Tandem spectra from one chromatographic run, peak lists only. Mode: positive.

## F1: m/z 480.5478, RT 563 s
480.545 [999], 195.103 [165]
478.411 [165], 242.840 [148]
415.402 [145], 184.068 [143]
227.029 [143], 211.148 [130]
338.092 [130], 211.075 [127]
441.303 [125], 146.057 [121]
229.266 [114], 276.173 [114]
200.170 [112], 333.164 [112]
395.209 [107], 184.886 [105]
254.282 [105], 432.870 [105]
138.894 [103], 167.057 [103]
356.082 [101], 337.102 [98]
422.980 [98], 329.149 [96]
397.215 [96], 295.157 [94]

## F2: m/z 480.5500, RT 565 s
480.551 [999], 184.879 [130]
337.106 [117], 151.007 [104]
344.187 [99], 168.027 [93]
236.174 [93], 242.288 [90]
420.184 [87], 229.266 [83]
270.327 [82], 459.846 [79]
85.088 [76], 179.061 [74]
258.180 [74], 170.113 [73]
345.313 [71], 261.066 [70]
441.286 [69], 456.884 [69]
239.137 [64], 265.197 [64]
165.920 [58], 217.082 [58]
226.215 [58], 162.986 [57]
346.170 [57], 465.422 [57]

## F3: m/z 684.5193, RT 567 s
600.246 [999], 655.228 [794]
601.258 [483], 651.285 [434]
458.210 [404], 595.214 [404]
283.201 [369], 119.079 [346]
599.242 [331], 587.231 [305]
591.271 [290], 682.478 [246]
585.216 [240], 559.242 [229]
600.062 [220], 404.319 [214]
627.362 [214], 656.237 [211]
215.147 [202], 155.136 [199]
563.273 [199], 223.050 [196]
525.176 [196], 173.084 [188]
184.087 [188], 444.217 [185]
513.215 [185], 652.271 [185]

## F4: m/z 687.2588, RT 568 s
600.252 [999], 687.257 [794]
601.245 [496], 655.231 [459]
513.199 [258], 602.245 [249]
651.275 [196], 596.209 [192]
585.231 [190], 627.233 [188]
111.131 [181], 458.205 [181]
597.208 [179], 652.284 [177]
603.257 [176], 604.252 [176]
592.263 [172], 658.237 [161]
595.226 [152], 327.297 [134]
620.261 [132], 656.229 [132]
282.131 [128], 572.470 [128]
602.257 [128], 227.118 [123]
321.961 [123], 453.156 [121]

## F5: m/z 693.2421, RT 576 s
693.241 [999], 661.224 [325]
662.233 [301], 87.034 [213]
199.111 [191], 206.922 [170]
435.188 [165], 333.196 [158]
233.067 [155], 133.077 [153]
208.886 [153], 314.778 [146]
663.228 [146], 132.894 [143]
520.253 [143], 402.178 [141]
407.297 [141], 145.013 [136]
331.254 [136], 337.094 [136]
690.476 [136], 90.049 [134]
184.880 [134], 478.314 [134]
561.186 [134], 290.167 [129]
360.317 [129], 390.378 [129]

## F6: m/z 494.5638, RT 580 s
494.566 [999], 270.321 [143]
242.279 [138], 307.158 [107]
367.797 [100], 80.933 [97]
492.562 [93], 245.845 [91]
112.074 [89], 268.288 [85]
211.084 [82], 422.241 [81]
145.093 [78], 173.118 [78]
235.130 [77], 253.864 [77]
119.032 [76], 371.148 [73]
103.998 [72], 366.167 [70]
212.765 [69], 310.109 [69]
163.065 [68], 237.106 [68]
317.171 [68], 281.167 [67]
82.930 [65], 214.177 [65]

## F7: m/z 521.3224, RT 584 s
521.319 [999], 142.930 [856]
93.011 [151], 337.109 [147]
242.094 [143], 317.163 [139]
481.515 [139], 242.855 [133]
245.072 [127], 432.352 [127]
194.043 [119], 131.080 [117]
138.896 [115], 295.081 [115]
317.100 [115], 213.105 [113]
239.134 [113], 133.079 [108]
272.140 [108], 518.567 [106]
216.829 [104], 233.010 [104]
477.198 [104], 239.020 [100]
420.269 [98], 144.920 [96]
503.296 [96], 309.269 [94]

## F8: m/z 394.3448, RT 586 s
394.343 [999], 134.087 [535]
322.248 [114], 184.880 [96]
313.183 [92], 184.915 [65]
94.874 [61], 134.061 [56]
101.061 [54], 255.161 [53]
261.082 [53], 350.287 [52]
323.255 [51], 135.091 [49]
326.967 [49], 269.181 [49]
122.068 [48], 268.180 [48]
321.950 [48], 249.157 [47]
142.065 [46], 324.260 [46]
213.125 [45], 288.295 [45]
276.939 [45], 121.053 [44]
149.127 [44], 187.142 [44]

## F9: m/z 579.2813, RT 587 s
521.320 [999], 142.928 [310]
522.328 [238], 522.389 [183]
87.028 [155], 218.919 [153]
345.748 [148], 164.959 [146]
403.220 [142], 461.416 [137]
80.936 [133], 340.043 [133]
390.120 [131], 263.235 [129]
233.025 [124], 385.274 [122]
140.899 [120], 179.144 [120]
217.076 [120], 293.223 [120]
349.190 [118], 101.057 [116]
545.435 [116], 167.033 [113]
238.885 [113], 137.121 [111]
295.078 [111], 133.068 [109]

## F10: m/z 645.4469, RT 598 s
325.211 [999], 343.220 [625]
645.445 [401], 344.218 [299]
179.064 [152], 643.198 [140]
250.130 [138], 393.255 [138]
432.178 [135], 327.210 [133]
366.232 [131], 643.375 [131]
254.816 [128], 318.134 [128]
256.814 [126], 311.289 [126]
624.427 [126], 151.004 [124]
282.267 [124], 326.215 [124]
509.015 [124], 274.694 [121]
80.929 [119], 197.110 [119]
642.926 [119], 200.851 [114]
239.856 [114], 345.245 [114]

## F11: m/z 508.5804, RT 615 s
508.576 [999], 242.279 [173]
506.570 [120], 427.213 [108]
298.344 [102], 296.113 [100]
371.244 [97], 506.427 [94]
150.998 [92], 492.098 [92]
133.095 [91], 453.295 [91]
87.961 [89], 187.052 [89]
270.306 [89], 337.105 [89]
283.260 [87], 313.059 [87]
331.052 [86], 193.015 [84]
89.045 [79], 240.100 [78]
284.811 [78], 468.212 [78]
138.898 [76], 433.254 [76]
466.244 [76], 307.143 [74]

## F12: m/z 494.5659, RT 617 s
494.563 [999], 270.316 [120]
455.291 [95], 336.124 [88]
233.022 [72], 84.073 [71]
131.078 [70], 268.307 [70]
321.002 [69], 251.043 [68]
209.078 [67], 80.936 [66]
149.010 [64], 187.120 [64]
228.114 [64], 324.126 [63]
103.996 [62], 347.202 [62]
367.027 [62], 184.878 [61]
478.484 [61], 134.994 [59]
163.067 [59], 179.074 [58]
198.853 [58], 461.232 [57]
123.033 [56], 224.034 [56]

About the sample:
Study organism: Porites
Mass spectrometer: maXis
Method: maXis QTOF
Dataset: Coral Interface Metabolomics
